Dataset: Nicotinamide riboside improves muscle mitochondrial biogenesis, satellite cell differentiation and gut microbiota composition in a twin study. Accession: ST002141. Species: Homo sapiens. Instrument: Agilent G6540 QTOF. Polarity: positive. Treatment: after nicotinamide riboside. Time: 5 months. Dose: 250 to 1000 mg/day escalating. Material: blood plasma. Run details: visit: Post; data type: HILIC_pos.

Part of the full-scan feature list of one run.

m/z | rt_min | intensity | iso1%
343.296 | 1.01 | 7.7e3 | 20
717.589 | 1.01 | 7.1e3 | 44
725.557 | 1.01 | 5.3e3 | 44
715.574 | 1.01 | 4.6e3 | 52
703.576 | 1.02 | 3.2e5 | 38
144.138 | 1.02 | 3.4e3 | -
701.561 | 1.03 | 1.9e5 | 41
184.073 | 1.03 | 4.2e3 | -
1404.125 | 1.04 | 2.7e3 | 90
286.202 | 1.05 | 1.2e5 | 16
61.039 | 1.05 | 3.0e4 | 1
121.071 | 1.05 | 4.8e3 | -
689.559 | 1.07 | 2.5e4 | 44
687.543 | 1.07 | 3.7e3 | 46
418.207 | 1.07 | 2.7e3 | -
675.544 | 1.09 | 9.2e4 | 40
673.528 | 1.09 | 3.0e4 | 36
414.300 | 1.10 | 8.7e3 | 29
432.311 | 1.11 | 1.0e4 | 31
661.528 | 1.11 | 4.4e3 | 42
647.512 | 1.12 | 9.8e3 | 42
142.123 | 1.12 | 5.9e3 | -
220.119 | 1.12 | 5.0e3 | -
360.275 | 1.12 | 4.2e3 | 22
494.358 | 1.12 | 4.0e3 | 29
450.322 | 1.13 | 5.2e3 | 29
120.065 | 1.14 | 3.4e3 | -
272.185 | 1.14 | 2.4e3 | 18
139.050 | 1.15 | 8.8e3 | 8
284.186 | 1.15 | 3.0e3 | 33
228.197 | 1.15 | 2.4e3 | -
508.376 | 1.16 | 7.0e3 | 35
260.186 | 1.17 | 2.1e4 | 15
192.159 | 1.17 | 1.9e4 | 12
146.980 | 1.17 | 4.5e3 | -
550.386 | 1.17 | 3.2e3 | 31
568.340 | 1.19 | 2.3e4 | 33
506.361 | 1.19 | 7.4e3 | 32
570.354 | 1.19 | 6.3e3 | -
619.480 | 1.19 | 2.5e3 | 32
494.360 | 1.20 | 4.7e3 | 27
676.286 | 1.20 | 2.7e3 | -
544.340 | 1.21 | 8.4e4 | 29
524.372 | 1.22 | 2.5e5 | 26
546.354 | 1.22 | 2.5e4 | 30
1047.732 | 1.22 | 4.5e3 | 55
1067.702 | 1.22 | 3.5e3 | 61
526.431 | 1.22 | 3.4e3 | -
480.345 | 1.23 | 7.2e4 | 27
1045.719 | 1.23 | 7.7e3 | 55
1003.708 | 1.23 | 2.8e3 | 43
522.356 | 1.24 | 2.9e5 | 26
144.982 | 1.24 | 7.7e3 | -
228.196 | 1.24 | 3.3e3 | -
1001.694 | 1.24 | 2.6e3 | 68
542.324 | 1.25 | 1.7e4 | 33
1043.702 | 1.25 | 6.4e3 | 57
578.419 | 1.25 | 3.3e3 | 27
510.356 | 1.26 | 1.8e4 | 26
592.469 | 1.26 | 5.2e3 | 36
1041.685 | 1.27 | 8.2e3 | 49
118.123 | 1.27 | 3.7e3 | -
558.295 | 1.27 | 2.7e3 | 24
520.341 | 1.28 | 4.3e5 | 28
508.341 | 1.28 | 3.0e3 | 34
1015.673 | 1.29 | 4.1e4 | 52
552.401 | 1.29 | 6.3e3 | 24
496.341 | 1.30 | 1.1e6 | 26
991.674 | 1.30 | 7.4e4 | 52
332.243 | 1.30 | 1.4e4 | 22
572.369 | 1.30 | 1.0e4 | 33
534.296 | 1.30 | 3.9e3 | 30
478.329 | 1.30 | 3.7e3 | 41
1013.656 | 1.30 | 2.5e3 | 68
550.387 | 1.31 | 2.3e4 | 33
1063.673 | 1.31 | 2.0e4 | 62
518.323 | 1.31 | 1.6e4 | 29
564.439 | 1.31 | 3.9e3 | 40
568.340 | 1.32 | 2.1e5 | 30
1039.673 | 1.32 | 2.4e4 | 56
538.388 | 1.32 | 5.7e3 | 30
494.324 | 1.33 | 2.5e4 | 32
1019.703 | 1.33 | 1.5e4 | 54
1087.672 | 1.33 | 1.2e4 | 53
1111.671 | 1.33 | 7.8e3 | 68
536.372 | 1.33 | 4.1e3 | 32
566.322 | 1.33 | 3.7e3 | 33
544.341 | 1.34 | 5.3e5 | 29
548.369 | 1.34 | 1.9e4 | 27
482.324 | 1.34 | 9.3e3 | 21
1091.702 | 1.34 | 8.2e3 | 60
1067.704 | 1.35 | 2.9e4 | 60
289.047 | 1.35 | 1.3e4 | 16
158.104 | 1.35 | 4.6e3 | -
114.066 | 1.36 | 2.3e6 | 4
227.126 | 1.36 | 1.1e6 | 10
524.372 | 1.36 | 1.1e6 | 28
1047.734 | 1.36 | 3.9e4 | 49
86.071 | 1.36 | 1.3e4 | 4
172.120 | 1.36 | 2.5e3 | 19
